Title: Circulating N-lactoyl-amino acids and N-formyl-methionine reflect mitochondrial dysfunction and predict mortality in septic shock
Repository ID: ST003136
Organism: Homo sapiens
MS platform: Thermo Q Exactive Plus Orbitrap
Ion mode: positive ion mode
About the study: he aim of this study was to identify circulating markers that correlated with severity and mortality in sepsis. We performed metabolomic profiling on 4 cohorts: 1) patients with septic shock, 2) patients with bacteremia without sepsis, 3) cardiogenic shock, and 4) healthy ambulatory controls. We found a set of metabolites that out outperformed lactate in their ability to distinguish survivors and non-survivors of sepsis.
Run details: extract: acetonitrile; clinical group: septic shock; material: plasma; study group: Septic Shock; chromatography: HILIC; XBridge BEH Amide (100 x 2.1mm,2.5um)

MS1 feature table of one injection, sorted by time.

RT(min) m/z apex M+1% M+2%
4.85 217.118 1.2e5 - -
4.85 459.197 1.2e5 - -
4.85 160.107 1.0e5 - -
4.85 375.118 1.0e5 - -
4.85 92.049 9.4e4 - -
4.85 238.074 9.2e4 - -
4.85 168.065 8.6e4 - -
4.85 193.097 8.3e4 - -
4.87 222.079 1.2e6 8 -
4.87 475.192 7.6e5 30 -
4.87 148.097 6.9e5 - -
4.87 188.103 4.4e5 - -
4.87 175.071 4.2e5 - -
4.87 260.058 3.4e5 - -
4.87 109.052 1.6e5 - -
4.87 507.146 1.5e5 - -
4.87 466.145 1.5e5 - -
4.87 513.094 1.5e5 - -
4.87 502.166 1.4e5 - -
4.87 122.071 1.1e5 - -
4.87 228.086 8.9e4 - -
4.87 111.293 8.3e4 - -
4.89 485.162 1.1e6 20 -
4.89 122.081 6.1e5 - -
4.89 73.084 5.9e5 - -
4.89 538.148 4.6e5 20 -
4.89 208.064 4.0e5 - -
4.89 802.194 3.1e5 - -
4.89 372.139 3.1e5 - -
4.89 301.118 2.8e5 - -
4.89 508.137 2.7e5 - -
4.89 330.173 2.4e5 - -
4.89 140.071 2.0e5 - -
4.89 108.044 1.6e5 - -
4.89 155.081 1.4e5 - -
4.89 237.087 1.1e5 - -
4.89 653.244 8.9e4 - -
4.89 152.133 8.2e4 - -
4.89 259.111 8.0e4 - -
4.91 130.050 1.3e6 6 -
4.91 158.081 1.3e6 - -
4.91 309.138 1.2e6 13 -
4.91 262.165 8.5e5 14 -
4.91 218.150 8.2e5 - -
4.91 121.040 8.0e5 - -
4.91 158.067 6.8e5 - -
4.91 372.238 6.1e5 24 -
4.91 188.074 5.7e5 - -
4.91 120.102 3.3e5 - -
4.91 217.041 3.0e5 - -
4.91 167.048 2.3e5 - -
4.91 176.092 2.2e5 - -
4.91 725.128 2.1e5 - -
4.91 479.158 2.0e5 - -
4.91 294.154 2.0e5 - -
4.91 187.071 1.8e5 - -
4.91 475.099 1.6e5 - -
4.91 427.157 1.5e5 - -
4.91 473.169 1.5e5 - -
4.91 202.093 1.3e5 - -
4.91 601.264 1.3e5 - -
4.91 307.175 1.3e5 - -
4.91 388.233 1.2e5 - -
4.91 115.039 1.2e5 - -
4.91 93.045 1.1e5 - -
4.91 300.174 1.1e5 - -
4.91 393.072 1.1e5 - -
4.91 243.101 1.1e5 - -
4.91 369.059 1.0e5 - -
4.91 195.032 9.8e4 - -
4.91 179.081 9.6e4 - -
4.91 271.153 9.6e4 - -
4.93 167.081 8.1e5 - -
4.93 85.028 7.5e5 - -
4.93 497.080 5.9e5 21 -
4.93 104.082 2.5e5 - -
4.93 313.052 2.4e5 - -
4.93 169.097 1.8e5 - -
4.93 108.011 1.7e5 - -
4.93 136.022 1.7e5 - -
4.93 188.092 1.6e5 - -
4.93 194.048 1.6e5 - -
4.93 291.071 1.5e5 - -
4.93 293.135 1.3e5 - -
4.93 90.091 1.1e5 - -
4.93 622.095 1.0e5 - -
4.93 99.066 9.2e4 - -
4.95 254.161 1.1e6 9 -
4.95 431.165 7.4e5 - -
4.95 325.053 7.4e5 - -
4.95 148.004 4.8e5 - -
4.95 95.024 4.1e5 - -
4.95 113.035 2.9e5 - -
4.95 291.120 2.9e5 - -
4.95 305.124 2.9e5 - -
4.95 186.087 2.5e5 - -
4.95 181.053 2.1e5 - -
4.95 125.071 2.0e5 - -
4.95 127.039 1.5e5 - -
4.95 307.095 8.9e4 - -
4.97 84.081 1.3e6 - -
4.97 264.090 8.5e5 - -
4.97 70.065 8.0e5 - -
4.97 131.089 8.0e5 - -
4.97 608.312 7.3e5 26 -
4.97 457.181 6.7e5 20 -
4.97 303.071 6.4e5 - -
4.97 169.986 4.6e5 - -
4.97 586.358 3.1e5 - -
4.97 357.278 1.7e5 - -
4.97 225.116 9.8e4 - -
4.99 146.081 1.0e6 - -
4.99 205.121 9.3e5 - -
4.99 410.257 8.4e5 - -
4.99 229.124 3.8e5 - -
4.99 321.202 3.5e5 - -
4.99 167.031 3.3e5 - -
4.99 100.112 2.5e5 - -
4.99 208.139 2.4e5 - -
4.99 76.076 1.1e5 - -
4.99 163.048 1.1e5 - -
5.00 160.034 6.7e5 - -
5.00 230.152 4.4e5 - -
5.00 262.069 3.0e5 - -
5.00 564.285 2.3e5 - -
5.00 266.102 1.9e5 - -
5.00 278.105 1.8e5 - -
5.00 268.089 1.4e5 - -
5.02 330.056 7.3e5 - -
5.02 227.043 4.3e5 - -
5.02 85.084 3.9e5 - -
5.02 254.150 3.7e5 - -
5.02 269.136 3.4e5 - -
5.02 379.063 3.3e5 - -
5.02 143.118 1.6e5 - -
5.02 204.218 1.4e5 - -
5.02 142.086 1.2e5 - -
5.02 71.072 1.0e5 - -
5.02 196.023 9.0e4 - -
5.04 267.120 1.4e6 - -
5.04 255.095 1.2e6 - -
5.04 212.103 1.1e6 - -
5.04 372.066 9.0e5 - -
5.04 265.104 9.0e5 - -
5.04 329.157 8.1e5 20 -
5.04 175.108 7.5e5 - -
5.04 189.087 5.7e5 - -
5.04 180.049 4.8e5 - -
5.04 233.113 4.1e5 - -
5.04 228.086 3.4e5 - -
5.04 463.142 3.3e5 - -
5.04 326.064 2.0e5 - -
5.04 136.037 1.8e5 - -
5.04 126.091 1.7e5 - -
5.04 307.065 1.7e5 - -
5.04 354.122 1.5e5 - -
5.06 347.095 1.1e6 - -
5.06 300.087 1.1e6 19 -
5.06 308.074 1.0e6 - -
5.06 158.092 8.8e5 - -
5.06 288.084 8.7e5 - -
5.06 230.133 8.3e5 - -
5.06 138.068 7.4e5 - -
5.06 221.042 7.0e5 - -
5.06 360.068 5.2e5 - -
5.06 397.163 4.1e5 - -
5.06 360.133 4.0e5 - -
5.06 293.056 3.9e5 - -
5.06 320.056 3.3e5 - -
5.06 231.134 3.2e5 - -
5.06 338.087 3.1e5 - -
5.06 98.060 3.0e5 - -
5.06 219.084 2.5e5 - -
5.06 131.082 2.5e5 - -
5.06 303.105 1.9e5 - -
5.06 430.161 1.9e5 - -
5.06 369.132 1.7e5 - -
5.06 370.222 1.5e5 - -
5.06 378.139 1.5e5 - -
5.06 515.109 1.4e5 - -
5.06 71.062 1.2e5 - -
5.08 186.112 1.2e6 12 -
5.08 174.087 8.5e5 - -
5.08 324.051 7.9e5 - -
5.08 389.136 6.9e5 - -
5.08 230.113 6.8e5 - -
5.08 474.180 6.5e5 30 -
5.08 311.146 6.2e5 - -
5.08 145.097 6.1e5 - -
5.08 418.132 6.0e5 - -
5.08 383.115 6.0e5 - -
5.08 269.124 5.9e5 - -
5.08 245.150 5.8e5 13 -
5.08 572.164 5.6e5 - -
5.08 160.108 5.4e5 - -
5.08 263.056 5.0e5 - -
5.08 211.077 4.5e5 - -
5.08 118.122 4.2e5 - -
5.08 522.152 4.1e5 - -
5.08 344.097 3.9e5 - -
5.08 351.062 3.7e5 - -
5.08 380.094 3.4e5 - -
5.08 383.094 3.2e5 - -
5.08 94.065 3.2e5 - -
5.08 177.087 3.1e5 - -
5.08 648.335 3.0e5 - -
5.08 262.090 2.7e5 - -
5.08 395.156 2.6e5 - -
5.08 169.058 2.5e5 - -
5.08 478.088 2.3e5 - -
5.08 455.109 2.1e5 - -
5.08 282.100 2.0e5 - -
5.08 396.125 2.0e5 - -
5.08 178.053 2.0e5 - -
5.08 392.122 1.7e5 - -
5.08 390.105 1.6e5 - -
5.08 288.052 1.6e5 - -
5.08 219.047 1.4e5 - -
5.08 393.116 1.3e5 - -
5.08 477.213 1.3e5 - -
5.08 455.188 1.2e5 - -
5.10 174.124 1.1e6 - -
5.10 197.053 8.1e5 - -
5.10 273.058 6.4e5 - -
5.10 365.075 5.1e5 - -
5.10 157.097 5.0e5 - -
5.10 321.049 3.9e5 - -
5.10 221.063 3.0e5 - -
5.10 373.070 2.6e5 - -
5.10 227.083 2.1e5 - -
5.10 170.092 1.2e5 - -
5.12 289.089 1.4e6 11 -
5.12 148.097 9.7e5 - -
5.12 219.026 7.0e5 - -
5.12 397.122 7.0e5 - -
5.12 220.069 6.1e5 - -
5.12 218.113 5.9e5 - -
5.12 156.077 5.0e5 - -
5.12 161.128 4.8e5 - -
5.12 225.047 4.7e5 - -
5.12 128.071 4.7e5 - -
5.12 475.138 4.6e5 - -
5.12 236.095 4.5e5 - -
5.12 343.093 4.5e5 - -
5.12 326.109 4.3e5 - -
5.12 299.067 3.8e5 - -
5.12 509.162 3.7e5 - -
5.12 179.043 3.5e5 - -
5.12 333.144 3.3e5 - -
5.12 321.058 3.3e5 - -
5.12 313.085 2.6e5 - -
5.12 209.062 2.3e5 - -
5.12 529.142 2.3e5 - -
5.12 216.030 2.1e5 - -
5.12 261.088 1.8e5 - -
5.12 433.127 1.7e5 - -
5.12 265.092 1.6e5 - -
5.12 381.100 1.6e5 - -
5.12 166.058 1.5e5 - -
5.12 160.060 1.3e5 - -
5.12 268.103 1.3e5 - -
5.12 259.079 1.3e5 - -
5.12 93.045 1.2e5 - -
5.12 103.050 1.2e5 - -
5.12 479.229 1.0e5 - -
5.14 115.050 1.3e6 - -
5.14 554.144 1.0e6 28 -
5.14 150.077 8.2e5 - -
5.14 332.140 7.3e5 - -
5.14 110.071 6.7e5 - -
5.14 391.101 6.2e5 - -
5.14 300.129 5.9e5 - -
5.14 87.044 5.7e5 - -
5.14 96.044 5.5e5 - -
5.14 331.128 5.3e5 - -
5.14 317.056 5.3e5 - -
5.14 201.087 4.7e5 - -
5.14 138.055 4.4e5 - -
5.14 155.043 4.3e5 - -
5.14 114.055 4.0e5 - -
5.14 406.116 3.6e5 - -
5.14 268.061 3.1e5 - -
5.14 284.134 2.9e5 - -
5.14 158.058 2.7e5 - -
5.14 396.149 2.6e5 - -
5.14 186.076 2.3e5 - -
5.14 129.054 2.2e5 - -
5.14 589.298 2.0e5 - -
5.14 403.142 1.9e5 - -
5.14 217.118 1.9e5 - -
5.14 209.064 1.9e5 - -
5.14 194.048 1.8e5 - -
5.14 283.116 1.8e5 - -
5.14 210.073 1.6e5 - -
5.14 205.097 1.5e5 - -
5.14 113.034 1.4e5 - -
5.14 374.151 1.2e5 - -
5.14 375.139 1.2e5 - -
5.14 329.079 1.2e5 - -
5.14 653.244 1.2e5 - -
5.14 760.583 1.1e5 - -
5.14 90.091 8.7e4 - -
5.16 412.067 7.1e5 - -
5.16 297.071 5.4e5 - -
5.16 184.072 3.7e5 - -
5.16 188.128 3.7e5 - -
5.16 584.342 2.6e5 - -
5.16 330.093 2.5e5 - -
5.16 365.105 2.5e5 - -
5.16 101.006 2.4e5 - -
5.16 334.093 2.4e5 - -
5.16 175.071 2.4e5 - -
5.16 148.047 2.2e5 - -
5.16 358.134 1.8e5 - -
5.16 568.193 1.7e5 - -
5.16 340.113 1.6e5 - -
5.16 126.055 1.6e5 - -
5.16 203.066 1.4e5 - -
5.16 160.043 1.3e5 - -
5.16 82.052 1.3e5 - -
5.16 99.044 1.3e5 - -
5.16 392.167 9.3e4 - -
5.18 186.107 1.3e6 - -
5.18 161.092 1.1e6 - -
5.18 145.050 7.5e5 - -
5.18 183.084 7.3e5 - -
5.18 150.058 7.1e5 - -
5.18 214.053 5.8e5 - -
5.18 72.081 5.6e5 - -
5.18 147.076 5.5e5 - -
5.18 271.075 5.4e5 - -
5.18 89.042 4.9e5 - -
5.18 151.070 4.3e5 - -
5.18 390.248 4.1e5 - -
5.18 119.049 4.0e5 - -
5.18 343.059 4.0e5 - -
5.18 144.066 3.3e5 - -
5.18 163.060 3.2e5 - -
5.18 248.090 3.0e5 - -
5.18 243.086 3.0e5 - -
5.18 196.083 2.8e5 - -
5.18 372.115 2.7e5 - -
5.18 311.037 2.6e5 - -
5.18 248.059 2.6e5 - -
5.18 102.045 2.6e5 - -
5.18 328.139 2.4e5 - -
5.18 246.108 2.3e5 - -
5.18 81.034 2.3e5 - -
5.18 477.150 2.1e5 - -
5.18 133.032 2.0e5 - -
5.18 109.029 1.7e5 - -
5.18 214.118 1.7e5 - -
5.18 361.139 1.7e5 - -
5.18 239.106 1.6e5 - -
5.18 241.118 1.6e5 - -
5.18 203.114 1.5e5 - -
5.18 157.068 1.4e5 - -
5.18 145.061 1.4e5 - -
5.18 273.108 1.4e5 - -
5.18 118.065 1.3e5 - -
5.18 439.114 1.1e5 - -
5.18 140.016 9.7e4 - -
5.18 107.049 9.0e4 - -
5.20 166.086 9.6e5 - -
5.20 162.076 7.0e5 - -
5.20 121.040 6.5e5 - -
5.20 123.044 6.1e5 - -
5.20 120.081 5.9e5 - -
5.20 97.028 5.2e5 - -
5.20 269.074 4.9e5 - -
5.20 80.948 3.9e5 - -
5.20 127.039 3.8e5 - -
5.20 168.096 3.8e5 - -
5.20 217.082 3.8e5 - -
5.20 314.144 2.8e5 - -
5.20 91.054 2.7e5 - -
5.20 261.097 2.6e5 - -
5.20 235.071 2.3e5 - -
5.20 339.038 1.7e5 - -
5.20 266.069 1.6e5 - -
5.20 642.177 1.6e5 - -
5.20 418.156 1.4e5 - -
5.20 227.103 1.2e5 - -
5.20 117.055 1.1e5 - -
5.20 255.108 1.1e5 - -
5.20 293.098 1.0e5 - -
5.20 133.097 8.4e4 - -
5.20 91.021 8.3e4 - -
5.22 286.119 1.3e6 - -
5.22 281.113 1.2e6 - -
5.22 254.088 8.7e5 - -
5.22 201.030 7.7e5 - -
5.22 180.069 6.6e5 - -
5.22 257.074 6.2e5 - -
5.22 270.156 5.5e5 - -
5.22 259.005 5.1e5 - -
5.22 163.042 5.0e5 - -
5.22 179.048 5.0e5 - -
5.22 194.118 4.2e5 - -
5.22 301.118 3.4e5 - -
